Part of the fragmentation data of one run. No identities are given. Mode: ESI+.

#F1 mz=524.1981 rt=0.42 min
strong (>30%): 182.082 136.076 165.055
medium (5-30%): 123.044 184.074 180.050 147.045 119.054 166.059 261.025 88.040 330.062 183.083 163.060 365.104 331.067 276.999 137.079 91.040 342.695 147.064 164.073 181.866 202.057 182.130 325.109
weak (<5%): 353.094 303.959

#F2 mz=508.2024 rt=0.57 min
strong (>30%): 120.082 166.087
medium (5-30%): 121.084 149.059 131.048 167.091
weak (<5%): 279.037 103.053

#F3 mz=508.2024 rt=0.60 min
strong (>30%): 120.082 166.087
medium (5-30%): 121.083 149.061 131.048 167.090 107.048 365.106 279.037 163.065 103.056
weak (<5%): 97.032 261.030 283.990 91.039 321.048

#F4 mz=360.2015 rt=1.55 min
strong (>30%): 102.092 123.117
medium (5-30%): 127.038 81.069 163.064 128.107 237.111 360.205 103.097 169.912 204.151 145.051 228.940 225.942 320.904 189.953 191.991 159.029 91.036 101.026 254.191 165.060 166.106 204.975 223.921 164.986 206.903 97.027

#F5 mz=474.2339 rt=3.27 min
strong (>30%): 260.114 123.116 203.057 156.012 156.074
medium (5-30%): 108.045 474.238 353.087 286.126 102.094 311.083 145.047 354.979 245.111 261.113 328.987 111.094 241.011 310.902 311.951 201.052 218.025 452.298 318.060 99.044 98.034 236.084 349.904

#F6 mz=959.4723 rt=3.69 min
strong (>30%): 286.176 183.149 211.144
medium (5-30%): 287.182 212.148 189.127 429.193 385.237 143.120 288.061 505.756 272.173 284.178 686.406 310.219 716.327 125.097 286.235 667.287 578.275 692.319 856.460 387.190 680.811 197.134 430.228 169.065 496.987

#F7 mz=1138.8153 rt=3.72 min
strong (>30%): 286.176 211.142
medium (5-30%): 287.176 183.148 201.086 385.251 212.154 812.405 1138.798 1075.546 189.126 892.480 630.050 883.246 975.934 288.186 1135.540 959.251 868.721 1010.248 1015.480 885.812 120.084 334.214 1009.515 892.148 812.756 330.117

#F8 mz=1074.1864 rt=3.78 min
strong (>30%): 286.177
medium (5-30%): 211.144 287.179 183.148 184.151 401.248 699.739 979.108
weak (<5%): 315.131 905.287 940.101 385.248 583.300 288.183 243.071 842.479 766.331 959.102 1009.407 358.219 444.712 933.421 933.761 1070.926 595.793 266.072 728.413 185.168

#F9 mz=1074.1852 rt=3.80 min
strong (>30%): 286.176
medium (5-30%): 183.148 287.179 211.142 244.092 956.181 87.105 197.126 189.123 353.789 496.305 686.414 373.245 478.275 939.352 393.143 776.842 420.002 1063.401 777.845 961.715 224.257 504.772 850.971 575.224 659.285 715.646 171.078

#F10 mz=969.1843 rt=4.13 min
strong (>30%): 659.108 333.069 355.048
medium (5-30%): 661.109 385.053 334.074 681.109 800.958 712.456 311.087 599.934 247.122 429.260 679.126 513.075 660.107 895.420 312.099 846.099 638.904 682.108 468.239 634.815 431.259 248.854 368.201 511.000 186.138

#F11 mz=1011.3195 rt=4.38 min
strong (>30%): 226.119 268.166 770.422 566.326 367.234 169.097 424.263 883.500 410.241 925.497 198.123 480.316 115.089 299.207 611.340
medium (5-30%): 169.135 368.231 453.248 771.421 677.404 699.337 205.097 183.151 422.232 452.215 753.394 318.184 171.144

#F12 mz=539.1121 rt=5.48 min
strong (>30%): 539.110 184.074
medium (5-30%): 422.083 481.102 81.074 454.092 421.127 254.889 329.067 482.129 228.123 212.001 464.091 519.328 506.454 491.076 104.111 259.051 401.181 179.104 208.106 263.239 230.951 171.116 446.080 158.104 429.165 496.739

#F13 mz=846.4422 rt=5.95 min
strong (>30%): 119.086 415.211 437.194 135.081
medium (5-30%): 281.139 416.215 147.066 120.090 282.142 129.055 133.067 432.237
weak (<5%): 295.118 417.219 136.082 300.110 111.042 107.086

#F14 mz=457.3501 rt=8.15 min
strong (>30%): 457.350
medium (5-30%): 227.202 158.077 101.073 336.975 258.098 107.087 154.973 261.136 189.025 172.095 174.057 323.198 139.036 181.049 241.154 184.890 201.984 212.048 240.081 408.959 244.844 161.012 263.046 256.262 423.796 208.907 311.141

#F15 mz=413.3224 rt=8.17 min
strong (>30%): 413.324
medium (5-30%): 217.100 149.142 245.021 123.044 217.120 182.891 135.119 266.887 294.217 133.063 264.269 154.165 188.094 255.134 187.147 292.277 240.941 319.190 147.081 235.132 370.183
weak (<5%): 186.110 353.274 373.288 377.312 323.137 329.341

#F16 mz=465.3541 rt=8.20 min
strong (>30%): 465.354
medium (5-30%): 286.824 385.128 158.960 238.116 173.101 463.091 149.062 463.284 349.206 140.069 168.970 344.895 197.883 339.182 153.019 162.091 189.001 112.108 158.107 184.886 210.874 239.151 243.034 380.841 172.093 353.236 418.167

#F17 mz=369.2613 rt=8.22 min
strong (>30%): 369.262
medium (5-30%): 324.337 312.910 109.103 177.007 328.234 271.148 153.130 323.162 184.891 141.071 144.080 200.923 143.106 261.256 146.999 247.029 299.244 175.002 312.176 124.098 167.040 216.918 130.999 166.098 261.160 254.099 167.014

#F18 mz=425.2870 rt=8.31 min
strong (>30%): 425.285
medium (5-30%): 365.099 184.893 102.092 105.070 123.121 216.049 223.909 192.992 148.868 118.972 117.958 378.274 161.098 198.998 278.188 417.655 387.164 133.086 165.101 233.116 47.019 103.057 233.073 251.164 166.986 203.067 357.246

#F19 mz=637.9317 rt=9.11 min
strong (>30%): 87.045 284.821 261.165 244.848 226.948 258.157 589.384 405.313 349.267 396.875 417.243 319.221 285.132 203.131 420.962 90.979 221.144 122.107 330.896 623.380 88.050 255.157 518.792 190.052 206.919 172.103 542.737 617.407

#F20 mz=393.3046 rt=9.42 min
strong (>30%): 149.027
medium (5-30%): 150.030 393.304 184.895 158.996 167.036 319.100 172.103 95.089 109.071 47.906 275.254 115.091 121.036 132.991 202.910 187.150 122.030 189.010 74.930 90.978 137.107 268.984 123.954 151.030 280.096
weak (<5%): 185.011 298.195

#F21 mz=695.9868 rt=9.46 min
strong (>30%): 203.131 87.047 117.093 417.250 233.187 261.175 675.463 443.796 342.774 286.810 132.938 226.957 573.393 675.987 399.236 616.752 649.429 319.226 325.219 81.033 284.854 363.809 475.305 603.451 229.143 231.164 365.111 583.442

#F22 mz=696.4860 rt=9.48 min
strong (>30%): 87.046 675.465 365.109 675.951 203.130 175.141 191.910 115.080 366.114 261.173 661.471 145.095 200.128 273.151 398.324 694.423 190.906 187.124 329.161 345.113
medium (5-30%): 262.182 469.106 471.416 525.287 693.470 213.953 157.129 447.737

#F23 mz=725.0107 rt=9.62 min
strong (>30%): 87.048 399.246 365.119 704.492 261.182 203.132 417.248 457.294 287.193 496.523 591.512 705.028 206.158 310.844 158.965 146.991 115.077
medium (5-30%): 533.353 146.096 198.126 367.803 163.002 267.079 46.983 145.088 171.975 327.063 111.943

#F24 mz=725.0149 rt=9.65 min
strong (>30%): 87.046 233.187 284.820 704.492 534.345 632.421 216.927 375.076 617.414 157.130 366.125 186.894
medium (5-30%): 147.998 292.130 200.130 533.345 649.428 71.925 692.461 297.108 222.132 311.224 117.097 277.074 345.903 376.914 493.773 707.469

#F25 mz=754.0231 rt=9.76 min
strong (>30%): 203.133 139.080 87.046 261.178 733.494 291.223 284.818 352.831 217.082 101.060 142.951 88.051 200.124 254.100 734.477 445.269 733.998 345.019 319.219 229.142 233.170 443.153 293.881 475.305 573.369
medium (5-30%): 215.162 317.255 498.272

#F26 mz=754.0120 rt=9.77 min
strong (>30%): 87.046 203.129 233.170 631.389 145.087 531.310 117.089 417.243
medium (5-30%): 733.487 321.239 261.171 231.071 283.103 475.389 406.033 371.063 78.035 149.037 172.097 229.133 604.283 175.136 200.123 216.918 148.979 227.175 256.106 341.199

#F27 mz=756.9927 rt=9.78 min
strong (>30%): 756.993
medium (5-30%): 733.983 184.071 226.958 341.189 254.099 418.248 203.123 184.898 284.811 591.366 349.180 175.960 87.044 206.132 200.118 755.441 297.068 344.091 365.103 158.082 515.318 531.315 164.955 228.877 711.982 755.008 216.927

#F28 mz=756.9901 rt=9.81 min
strong (>30%): 756.988 365.111 87.043
medium (5-30%): 733.491 755.459 284.811 139.074 747.489 359.192 175.046 184.077 387.234 533.337 675.130 734.494 161.017 200.118 181.948 241.088 732.473 755.002 316.196 320.862 409.272 679.351 90.974 347.862 547.230

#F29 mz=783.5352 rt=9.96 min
strong (>30%): 87.044 707.449 203.130 200.124 399.230 117.092 763.007 341.186
medium (5-30%): 145.088 233.173 261.169 417.241 689.456 258.157 175.133 533.313 243.943 184.079 417.259 719.251 90.974 107.971 146.099 377.254 765.492 204.130 475.287 430.285

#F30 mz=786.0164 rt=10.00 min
strong (>30%): 786.017 184.075 229.145 87.044
medium (5-30%): 284.810 365.110 82.944 203.125 162.023 172.106 417.245 465.315 209.086 161.030 611.376 233.177 386.273 783.195 146.113 226.963 704.967 481.303 746.986 166.812 341.191 352.805 245.991 261.178

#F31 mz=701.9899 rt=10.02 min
strong (>30%): 157.121 206.136 699.458 227.211 191.031 371.241 118.096 365.101 185.890 273.209 215.164 652.940 137.032 233.924 298.969 429.283 429.322 675.442 698.422 591.124 388.923 447.720 148.938 313.184 605.140 159.146 227.958 283.197

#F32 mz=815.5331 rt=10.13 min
strong (>30%): 815.538 158.966 203.126 791.525 792.037
medium (5-30%): 226.954 243.938 792.521 685.588 200.117 417.244 765.494 216.924 268.826 87.046 145.084 161.120 341.191 767.187 807.923 299.013 133.001 591.358 229.138 417.285 793.053 353.815 454.249

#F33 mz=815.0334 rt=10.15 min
strong (>30%): 815.037 87.043 145.091
medium (5-30%): 792.011 417.244 203.126 533.330 768.563 200.123 263.087 216.921 243.944 184.064 162.997 311.119 591.414 591.381 804.879 184.893 375.136 418.235 707.480 242.767 679.350 229.144 233.179 175.960 535.321

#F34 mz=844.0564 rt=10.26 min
strong (>30%): 844.052
medium (5-30%): 145.087 87.044 203.128 533.345 261.165 88.048 200.120 821.557 476.303 313.200 476.130 115.070 216.918 591.388 175.963 356.940 531.320 175.140 374.752 441.910 516.315 821.643 146.091 204.932 244.175 283.149 417.143

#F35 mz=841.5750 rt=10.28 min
strong (>30%): 203.128 87.044 229.139 287.180 117.092 821.050 157.126 255.156 233.174 533.336 341.194 820.558 592.361 649.406 175.148 226.949 417.245 319.211 145.087 165.118 157.148 159.140 261.170 751.415 823.537 471.188 315.181 118.091

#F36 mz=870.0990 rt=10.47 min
strong (>30%): 87.044 117.092 261.173 203.130 200.124 476.294 145.085 229.142 175.134 850.085 649.412 591.379 233.167 148.984 480.177
medium (5-30%): 765.500 139.073 81.081 706.444 166.129 258.165 319.212 185.113 733.060 46.054 176.135 418.236 647.452

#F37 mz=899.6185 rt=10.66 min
strong (>30%): 87.044 203.129 117.093 200.123 175.137 146.089 229.143 429.274 287.185 389.761 475.296 243.940 88.049 895.553 113.066 459.305 881.587 248.202 568.389 589.355 158.127 381.334 405.280 145.090 234.173 765.581 217.176 533.339

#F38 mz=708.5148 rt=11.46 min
strong (>30%): 607.392 551.332 495.267 663.455 552.336 608.399 664.458 496.269
medium (5-30%): 439.209 553.335 665.461 609.394 497.277 133.090 184.976 531.827 443.207 706.470 158.967 236.889 107.966 229.143 310.757 417.227 116.077 551.432 168.984 199.100

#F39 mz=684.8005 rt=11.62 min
strong (>30%): 472.815 371.240 417.244 603.397 115.076 203.138 424.279 516.850 533.315 123.044 315.186 200.130 433.000 511.341 415.157 414.169 627.349 243.942 574.458 90.976 675.943 132.997 184.978 327.857 353.185 229.154 316.207 414.258

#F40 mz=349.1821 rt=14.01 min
strong (>30%): 349.183
medium (5-30%): 269.070 214.996 139.078 266.189 251.095 268.207 179.927 347.021 184.883 87.047 178.108 334.215 331.285 235.096 195.105 228.952 303.225 347.132 213.017 310.065 310.342 318.178 326.142 304.226 165.165 199.000 347.245

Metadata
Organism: Homo sapiens
Mass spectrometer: maXis
Method: RPLC positive mode, maXis impact HD
Material: breast milk
Dataset: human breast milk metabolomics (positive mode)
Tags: breast milk, prenatal, drugs
